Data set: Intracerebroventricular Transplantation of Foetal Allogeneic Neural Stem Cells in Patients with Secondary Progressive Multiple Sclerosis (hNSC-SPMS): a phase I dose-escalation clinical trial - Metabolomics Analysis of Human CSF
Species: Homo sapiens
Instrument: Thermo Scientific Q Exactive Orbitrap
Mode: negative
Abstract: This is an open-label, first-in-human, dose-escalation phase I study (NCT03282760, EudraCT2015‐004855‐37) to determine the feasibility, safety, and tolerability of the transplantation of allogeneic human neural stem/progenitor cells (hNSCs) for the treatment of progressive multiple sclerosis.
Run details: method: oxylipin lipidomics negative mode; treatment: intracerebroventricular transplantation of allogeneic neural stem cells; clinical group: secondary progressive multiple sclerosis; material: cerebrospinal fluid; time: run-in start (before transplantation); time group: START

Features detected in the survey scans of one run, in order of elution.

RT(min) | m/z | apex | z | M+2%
0.76 | 470.6875 | 6.9e4 | - | -
0.76 | 183.0152 | 1.9e5 | - | -
0.76 | 243.9310 | 1.0e5 | - | -
0.76 | 228.9931 | 9.5e4 | - | -
0.76 | 281.0361 | 7.3e4 | - | -
0.76 | 564.7809 | 5.9e4 | - | -
0.77 | 339.8977 | 2.5e5 | - | -
0.77 | 255.8221 | 2.5e5 | - | -
0.77 | 341.8947 | 2.3e5 | - | -
0.77 | 168.8353 | 1.3e5 | - | -
0.77 | 267.9443 | 1.0e5 | - | -
0.77 | 172.8293 | 1.0e5 | - | -
0.77 | 343.8917 | 7.5e4 | - | -
0.77 | 259.8163 | 7.2e4 | - | -
0.77 | 307.9151 | 6.3e4 | - | -
0.77 | 174.8280 | 4.7e4 | - | -
0.78 | 257.8192 | 2.2e5 | - | -
0.78 | 253.8428 | 1.5e5 | - | -
0.78 | 255.8399 | 1.5e5 | - | -
0.78 | 166.8343 | 1.1e5 | - | -
0.78 | 355.8925 | 1.1e5 | - | -
0.78 | 207.0505 | 7.9e4 | - | -
0.78 | 259.0224 | 5.7e4 | - | -
0.78 | 177.8591 | 4.5e4 | - | -
0.78 | 368.8614 | 4.5e4 | - | -
0.78 | 198.0965 | 2.2e5 | - | -
0.78 | 232.9881 | 2.0e5 | - | -
0.78 | 196.0952 | 1.9e5 | - | -
0.78 | 170.8323 | 1.8e5 | - | -
0.78 | 260.7870 | 1.4e5 | - | -
0.78 | 200.0983 | 1.0e5 | - | -
0.78 | 320.7426 | 9.9e4 | - | -
0.78 | 212.0202 | 9.8e4 | - | -
0.78 | 180.8588 | 7.8e4 | - | -
0.78 | 202.9972 | 7.4e4 | - | -
0.78 | 169.8333 | 6.7e4 | - | -
0.78 | 436.6598 | 6.6e4 | - | -
0.78 | 136.0321 | 5.9e4 | - | -
0.78 | 178.8578 | 5.7e4 | - | -
0.78 | 582.7350 | 5.7e4 | - | -
0.78 | 199.0188 | 5.1e4 | - | -
0.78 | 425.0713 | 4.8e4 | - | -
0.78 | 308.7593 | 4.6e4 | - | -
0.78 | 318.7456 | 4.3e4 | - | -
0.78 | 612.5330 | 4.3e4 | - | -
0.78 | 704.6444 | 4.2e4 | - | -
0.79 | 197.5165 | 2.3e5 | - | -
0.79 | 195.5239 | 1.9e5 | - | -
0.79 | 264.7811 | 1.5e5 | - | -
0.79 | 199.5089 | 1.1e5 | - | -
0.79 | 455.7810 | 8.9e4 | - | -
0.79 | 322.7398 | 6.9e4 | - | -
0.79 | 554.5740 | 6.9e4 | - | -
0.79 | 296.8120 | 6.4e4 | - | -
0.79 | 290.0883 | 6.0e4 | - | -
0.79 | 438.6568 | 5.4e4 | - | -
0.79 | 494.6186 | 5.4e4 | - | -
0.79 | 496.6152 | 5.3e4 | - | -
0.79 | 702.6473 | 5.3e4 | - | -
0.79 | 137.8906 | 5.3e4 | - | -
0.79 | 362.7240 | 4.5e4 | - | -
0.79 | 364.7207 | 3.9e4 | - | -
0.79 | 158.8457 | 3.0e5 | - | -
0.79 | 250.9543 | 2.7e5 | - | -
0.79 | 308.0988 | 2.5e5 | - | -
0.79 | 262.7841 | 2.4e5 | - | -
0.79 | 167.8333 | 2.0e5 | - | -
0.79 | 148.8627 | 1.8e5 | - | -
0.79 | 135.8936 | 1.5e5 | - | -
0.79 | 157.8618 | 1.4e5 | - | -
0.79 | 154.8677 | 1.4e5 | - | -
0.79 | 252.9513 | 1.1e5 | - | -
0.79 | 306.7624 | 8.7e4 | - | -
0.79 | 156.8647 | 8.7e4 | - | -
0.79 | 525.7082 | 8.4e4 | - | -
0.79 | 132.8990 | 7.5e4 | - | -
0.79 | 173.8419 | 7.5e4 | - | -
0.79 | 523.7115 | 6.5e4 | - | -
0.79 | 302.7679 | 6.1e4 | - | -
0.79 | 465.7526 | 5.4e4 | - | -
0.79 | 700.6499 | 5.2e4 | - | -
0.79 | 556.5708 | 5.1e4 | - | -
0.79 | 171.8304 | 4.8e4 | - | -
0.79 | 378.7011 | 4.4e4 | - | -
0.79 | 266.9464 | 4.2e4 | - | -
0.79 | 380.6981 | 3.9e4 | - | -
0.79 | 340.7118 | 3.7e4 | - | -
0.80 | 176.8357 | 2.5e5 | - | -
0.80 | 117.9274 | 2.3e5 | - | -
0.80 | 304.7652 | 9.7e4 | - | -
0.80 | 586.7295 | 8.4e4 | - | -
0.80 | 114.9328 | 7.9e4 | - | -
0.80 | 175.8388 | 7.4e4 | - | -
0.80 | 527.7050 | 7.4e4 | - | -
0.80 | 159.8442 | 6.4e4 | - | -
0.80 | 352.7833 | 5.4e4 | - | -
0.80 | 398.6951 | 5.3e4 | - | -
0.80 | 192.9168 | 5.1e4 | - | -
0.80 | 226.8160 | 5.1e4 | - | -
0.80 | 585.6642 | 4.9e4 | - | -
0.80 | 133.8858 | 4.7e4 | - | -
0.80 | 502.0881 | 4.7e4 | - | -
0.80 | 446.8334 | 4.5e4 | - | -
0.80 | 646.6858 | 4.5e4 | - | -
0.80 | 588.7269 | 4.2e4 | - | -
0.80 | 338.7149 | 4.2e4 | - | -
0.80 | 336.9114 | 4.1e4 | - | -
0.80 | 583.6674 | 3.7e4 | - | -
0.80 | 760.6055 | 3.6e4 | - | -
0.80 | 147.9372 | 2.0e5 | - | -
0.80 | 168.8314 | 7.4e4 | - | -
0.80 | 470.8120 | 7.2e4 | - | -
0.80 | 467.7497 | 6.1e4 | - | -
0.80 | 118.9256 | 6.0e4 | - | -
0.80 | 293.8769 | 5.7e4 | - | -
0.80 | 170.8466 | 5.4e4 | - | -
0.80 | 191.9276 | 4.7e4 | - | -
0.80 | 140.0108 | 4.6e4 | - | -
0.80 | 469.7469 | 4.3e4 | - | -
0.80 | 444.8361 | 3.9e4 | - | -
0.80 | 435.0453 | 3.4e4 | - | -
0.80 | 410.7428 | 3.4e4 | - | -
0.81 | 351.8614 | 3.1e5 | - | -
0.81 | 315.8589 | 1.6e5 | - | -
0.81 | 190.9198 | 1.6e5 | - | -
0.81 | 219.8450 | 9.7e4 | - | -
0.81 | 319.8787 | 9.4e4 | - | -
0.81 | 524.7768 | 8.5e4 | - | -
0.81 | 373.8175 | 6.6e4 | - | -
0.81 | 149.9343 | 6.2e4 | - | -
0.81 | 340.7365 | 5.6e4 | - | -
0.81 | 412.8534 | 5.4e4 | - | -
0.81 | 313.8894 | 4.7e4 | - | -
0.81 | 346.7278 | 4.4e4 | - | -
0.81 | 640.6943 | 4.2e4 | - | -
0.81 | 108.9006 | 4.0e4 | - | -
0.81 | 477.7626 | 4.0e4 | - | -
0.81 | 457.7780 | 3.9e4 | - | -
0.81 | 399.8191 | 3.8e4 | - | -
0.81 | 168.8490 | 3.8e4 | - | -
0.81 | 328.8042 | 3.8e4 | - | -
0.81 | 433.7729 | 3.7e4 | - | -
0.81 | 353.8584 | 2.6e5 | - | -
0.81 | 237.9149 | 1.7e5 | - | -
0.81 | 275.9575 | 1.4e5 | - | -
0.81 | 182.9064 | 1.1e5 | - | -
0.81 | 397.8222 | 9.8e4 | - | -
0.81 | 171.0056 | 9.3e4 | - | -
0.81 | 395.8251 | 9.1e4 | - | -
0.81 | 359.8487 | 7.9e4 | - | -
0.81 | 453.7841 | 7.8e4 | - | -
0.81 | 339.8635 | 6.7e4 | - | -
0.81 | 107.9057 | 5.9e4 | - | -
0.81 | 649.1271 | 4.6e4 | - | -
0.81 | 417.8072 | 4.4e4 | - | -
0.81 | 212.8862 | 4.3e4 | - | -
0.81 | 209.9199 | 4.2e4 | - | -
0.81 | 295.8736 | 3.8e4 | - | -
0.82 | 179.8411 | 2.8e5 | - | -
0.82 | 317.8559 | 1.0e5 | - | -
0.82 | 337.8668 | 9.4e4 | - | -
0.82 | 355.8555 | 8.7e4 | - | -
0.82 | 253.8606 | 8.1e4 | - | -
0.82 | 184.9034 | 7.1e4 | - | -
0.82 | 251.8635 | 7.0e4 | - | -
0.82 | 294.8244 | 6.3e4 | - | -
0.82 | 274.1045 | 6.1e4 | - | -
0.82 | 292.8275 | 6.0e4 | - | -
0.82 | 218.8525 | 5.3e4 | - | -
0.82 | 409.8201 | 4.2e4 | - | -
0.82 | 330.8012 | 4.0e4 | - | -
0.82 | 156.9244 | 3.9e4 | - | -
0.82 | 271.8690 | 3.7e4 | - | -
0.82 | 344.8927 | 3.6e4 | - | -
0.82 | 257.8368 | 2.9e4 | - | -
0.82 | 177.8439 | 2.8e5 | - | -
0.82 | 154.9177 | 1.3e5 | - | -
0.82 | 277.9125 | 1.3e5 | - | -
0.82 | 163.8459 | 1.3e5 | - | -
0.82 | 234.8687 | 6.4e4 | - | -
0.82 | 161.8748 | 5.5e4 | - | -
0.82 | 361.8456 | 4.4e4 | - | -
0.82 | 350.7860 | 4.2e4 | - | -
0.82 | 375.8405 | 4.1e4 | - | -
0.82 | 156.9148 | 3.7e4 | - | -
0.82 | 219.8625 | 3.3e4 | - | -
0.82 | 233.9227 | 3.3e4 | - | -
0.82 | 431.7758 | 3.2e4 | - | -
0.83 | 161.8489 | 1.3e5 | - | -
0.83 | 181.8381 | 9.1e4 | - | -
0.83 | 375.8143 | 7.3e4 | - | -
0.83 | 141.8670 | 6.6e4 | - | -
0.83 | 236.8654 | 4.3e4 | - | -
0.83 | 411.8171 | 3.2e4 | - | -
0.84 | 209.8334 | 1.1e5 | - | -
0.84 | 129.8661 | 1.0e5 | - | -
0.84 | 159.8777 | 7.8e4 | - | -
0.84 | 123.8767 | 6.9e4 | - | -
0.84 | 288.8588 | 3.8e4 | - | -
0.84 | 286.8618 | 3.3e4 | - | -
0.84 | 198.8889 | 3.0e4 | - | -
0.84 | 623.9553 | 2.9e4 | - | -
0.84 | 582.8057 | 2.9e4 | 3 | -
0.84 | 224.0314 | 4.7e4 | - | -
0.84 | 220.8708 | 4.0e4 | - | -
0.84 | 218.8738 | 3.2e4 | - | -
0.84 | 142.8748 | 2.9e4 | - | -
0.84 | 587.9786 | 2.8e4 | - | -
0.84 | 228.9026 | 2.8e4 | - | -
0.84 | 223.8312 | 2.1e4 | - | -
0.85 | 102.9555 | 5.6e4 | - | -
0.85 | 126.8798 | 4.7e4 | - | -
0.85 | 215.8682 | 3.9e4 | - | -
0.85 | 585.9816 | 3.6e4 | - | -
0.85 | 104.9525 | 2.8e4 | - | -
0.85 | 170.8701 | 2.4e4 | - | -
0.85 | 187.8731 | 2.2e4 | - | -
0.86 | 132.9663 | 9.8e4 | - | -
0.86 | 159.8592 | 5.1e4 | - | -
0.86 | 221.8342 | 3.6e4 | - | -
0.86 | 174.9553 | 3.1e4 | - | -
0.86 | 201.8700 | 2.6e4 | - | -
0.86 | 357.9245 | 2.6e4 | - | -
0.86 | 341.9295 | 5.7e4 | - | -
0.86 | 223.9177 | 2.8e4 | - | -
0.87 | 213.8889 | 2.8e5 | - | -
0.87 | 215.8862 | 2.1e5 | - | -
0.87 | 105.0180 | 7.3e4 | - | -
0.87 | 217.9517 | 5.3e4 | - | -
0.88 | 365.1357 | 2.6e5 | - | -
0.88 | 457.9409 | 2.4e5 | 1 | -
0.88 | 185.9934 | 2.4e5 | - | -
0.88 | 240.0492 | 2.4e5 | - | -
0.88 | 151.0253 | 2.2e5 | - | -
0.88 | 119.0338 | 1.8e5 | - | -
0.88 | 551.1486 | 1.8e5 | 1 | -
0.88 | 211.0834 | 1.8e5 | - | -
0.88 | 243.0623 | 1.8e5 | - | -
0.88 | 103.9190 | 1.8e5 | - | -
0.88 | 435.9586 | 1.7e5 | - | -
0.88 | 218.1032 | 1.7e5 | - | -
0.88 | 187.0218 | 1.5e5 | - | -
0.88 | 479.9228 | 1.5e5 | - | -
0.88 | 384.0473 | 1.5e5 | - | -
0.88 | 260.0238 | 1.4e5 | - | -
0.88 | 123.9009 | 1.4e5 | - | -
0.88 | 448.0217 | 1.4e5 | - | -
0.88 | 124.8901 | 1.4e5 | - | -
0.88 | 130.0499 | 1.3e5 | - | -
0.88 | 202.0726 | 1.3e5 | - | -
0.88 | 303.0339 | 1.3e5 | - | -
0.88 | 187.9773 | 1.3e5 | - | -
0.88 | 205.0349 | 1.2e5 | - | -
0.88 | 279.0396 | 1.2e5 | - | -
0.88 | 405.0290 | 1.2e5 | - | -
0.88 | 197.0677 | 1.2e5 | - | -
0.88 | 267.0738 | 1.1e5 | - | -
0.88 | 232.9757 | 1.0e5 | - | -
0.88 | 289.9738 | 1.0e5 | - | -
0.88 | 242.0673 | 1.0e5 | - | -
0.88 | 133.0494 | 9.9e4 | - | -
0.88 | 187.0415 | 9.9e4 | - | -
0.88 | 181.0360 | 9.6e4 | - | -
0.88 | 160.0608 | 9.1e4 | - | -
0.88 | 145.9663 | 8.6e4 | - | -
0.88 | 173.9619 | 8.2e4 | - | -
0.88 | 155.9506 | 7.6e4 | - | -
0.88 | 187.9905 | 7.6e4 | - | -
0.88 | 263.0385 | 7.4e4 | - | -
0.88 | 260.0779 | 7.3e4 | - | -
0.88 | 427.0109 | 7.0e4 | - | -
0.88 | 238.0252 | 6.7e4 | - | -
0.88 | 263.0090 | 6.5e4 | - | -
0.88 | 146.0449 | 6.2e4 | - | -
0.88 | 448.9935 | 5.7e4 | - | -
0.88 | 201.9929 | 5.7e4 | - | -
0.88 | 143.9506 | 5.7e4 | - | -
0.88 | 117.0180 | 5.6e4 | - | -
0.88 | 405.0074 | 5.6e4 | - | -
0.88 | 182.0276 | 5.4e4 | - | -
0.88 | 134.0461 | 5.4e4 | - | -
0.88 | 196.0616 | 5.0e4 | - | -
0.88 | 332.9612 | 4.9e4 | - | -
0.88 | 234.9148 | 4.9e4 | - | -
0.88 | 310.9695 | 4.6e4 | - | -
0.88 | 237.0021 | 4.6e4 | - | -
0.88 | 332.9516 | 4.3e4 | - | -
0.88 | 136.8622 | 4.2e4 | - | -
0.88 | 390.0008 | 4.0e4 | - | -
0.88 | 276.0857 | 2.6e5 | - | -
0.88 | 382.1010 | 2.4e5 | - | -
0.88 | 413.9041 | 2.3e5 | - | -
0.88 | 178.9198 | 2.2e5 | - | -
0.88 | 261.0415 | 1.9e5 | - | -
0.88 | 222.0302 | 1.8e5 | - | -
0.88 | 213.0015 | 1.6e5 | - | -
0.88 | 466.9693 | 1.6e5 | - | -
0.88 | 432.9849 | 1.6e5 | - | -
0.88 | 243.9681 | 1.6e5 | - | -
0.88 | 325.0158 | 1.5e5 | - | -
0.88 | 315.0966 | 1.4e5 | - | -
0.88 | 132.8668 | 1.4e5 | - | -
0.88 | 313.0525 | 1.3e5 | - | -
0.88 | 292.9429 | 1.3e5 | - | -
0.88 | 257.0759 | 1.2e5 | - | -
0.88 | 171.9462 | 1.2e5 | - | -
0.88 | 208.9830 | 1.1e5 | - | -
0.88 | 139.0503 | 1.1e5 | - | -
0.88 | 245.9833 | 1.1e5 | - | -
0.88 | 258.9969 | 1.1e5 | - | -
0.88 | 467.9587 | 1.0e5 | - | -
0.88 | 383.0244 | 9.7e4 | - | -
0.88 | 207.9227 | 8.9e4 | - | -
0.88 | 326.9839 | 8.5e4 | - | -
0.88 | 371.0108 | 8.5e4 | - | -
0.88 | 258.9585 | 7.9e4 | - | -
0.88 | 134.8641 | 7.9e4 | - | -
0.88 | 316.9559 | 7.6e4 | - | -
0.88 | 381.0398 | 7.4e4 | - | -
0.88 | 246.0080 | 7.3e4 | - | -
0.88 | 510.8521 | 7.3e4 | - | -
0.88 | 348.0705 | 7.1e4 | - | -
0.88 | 180.9168 | 7.0e4 | - | -
0.88 | 294.9397 | 7.0e4 | - | -
0.88 | 271.0705 | 7.0e4 | - | -
0.88 | 252.9799 | 6.9e4 | - | -
0.88 | 311.9556 | 6.9e4 | - | -
0.88 | 155.0454 | 6.8e4 | - | -
0.88 | 257.9001 | 6.7e4 | - | -
0.88 | 468.9657 | 6.5e4 | - | -
0.88 | 242.1007 | 6.3e4 | - | -
0.88 | 269.0882 | 6.2e4 | - | -
0.88 | 250.9756 | 6.1e4 | - | -
0.88 | 271.9641 | 6.1e4 | - | -
0.88 | 235.9737 | 5.9e4 | - | -
0.88 | 110.0235 | 5.8e4 | - | -
0.88 | 286.9347 | 5.7e4 | - | -
0.88 | 142.0500 | 5.7e4 | - | -
0.88 | 318.9527 | 5.6e4 | - | -
0.88 | 260.9556 | 5.6e4 | - | -
0.88 | 537.8817 | 5.5e4 | - | -
0.88 | 353.9502 | 5.5e4 | - | -
0.88 | 144.0657 | 5.2e4 | - | -
0.88 | 490.9439 | 5.2e4 | - | -
0.88 | 149.9344 | 5.1e4 | - | -
0.88 | 382.9745 | 4.9e4 | - | -
0.88 | 116.0342 | 4.7e4 | - | -
0.88 | 269.9422 | 4.7e4 | - | -
0.88 | 488.8702 | 4.5e4 | - | -
0.88 | 208.9735 | 4.4e4 | - | -
0.88 | 166.9485 | 4.3e4 | - | -
0.88 | 142.0612 | 3.5e4 | - | -
0.89 | 160.9979 | 3.1e5 | - | -
0.89 | 232.0591 | 1.5e5 | - | -
0.89 | 369.9609 | 1.1e5 | - | -
0.89 | 138.0663 | 1.0e5 | - | -
0.89 | 180.0772 | 8.3e4 | - | -
0.89 | 204.9412 | 6.4e4 | - | -
0.89 | 347.9788 | 6.2e4 | - | -
0.89 | 471.8628 | 6.0e4 | - | -
0.89 | 188.0457 | 5.1e4 | - | -
0.89 | 177.0221 | 4.9e4 | - | -
0.89 | 337.0135 | 4.2e4 | - | -
0.89 | 322.8564 | 4.2e4 | - | -
0.89 | 206.9383 | 4.0e4 | - | -
0.89 | 227.9048 | 3.9e4 | - | -
0.89 | 473.8597 | 3.9e4 | - | -
0.89 | 231.0886 | 3.9e4 | - | -
0.89 | 135.0190 | 3.8e4 | - | -
0.89 | 262.9005 | 3.7e4 | - | -
0.89 | 110.0428 | 3.5e4 | - | -
0.89 | 182.0567 | 3.4e4 | - | -
0.89 | 525.9167 | 3.2e4 | - | -
0.89 | 168.0406 | 2.8e4 | - | -
0.89 | 181.9181 | 1.6e5 | - | -
0.89 | 166.0615 | 1.2e5 | - | -
0.89 | 229.0689 | 1.2e5 | - | -
0.89 | 154.9274 | 9.1e4 | - | -
0.89 | 162.9950 | 9.0e4 | - | -
0.89 | 415.9009 | 7.4e4 | - | -
0.89 | 423.9330 | 7.1e4 | - | -
0.89 | 207.0885 | 5.3e4 | - | -
0.89 | 198.9243 | 5.1e4 | - | -
0.89 | 259.1303 | 4.6e4 | - | -
0.89 | 120.8983 | 4.6e4 | - | -
0.89 | 194.0567 | 3.4e4 | - | -
0.89 | 524.8470 | 2.8e4 | - | -
0.90 | 125.0346 | 2.2e5 | - | -
0.90 | 137.0347 | 1.4e5 | - | -
0.90 | 164.8387 | 1.1e5 | - | -
0.90 | 178.0616 | 9.6e4 | - | -
0.90 | 208.9532 | 7.8e4 | - | -
0.90 | 193.0727 | 6.7e4 | - | -
0.90 | 180.9203 | 6.5e4 | - | -
0.90 | 190.0617 | 5.3e4 | - | -
0.90 | 114.0185 | 5.2e4 | - | -
0.90 | 136.8907 | 5.2e4 | - | -
0.90 | 183.9152 | 5.1e4 | - | -
0.90 | 217.8835 | 4.9e4 | - | -
0.90 | 217.0728 | 4.7e4 | - | -
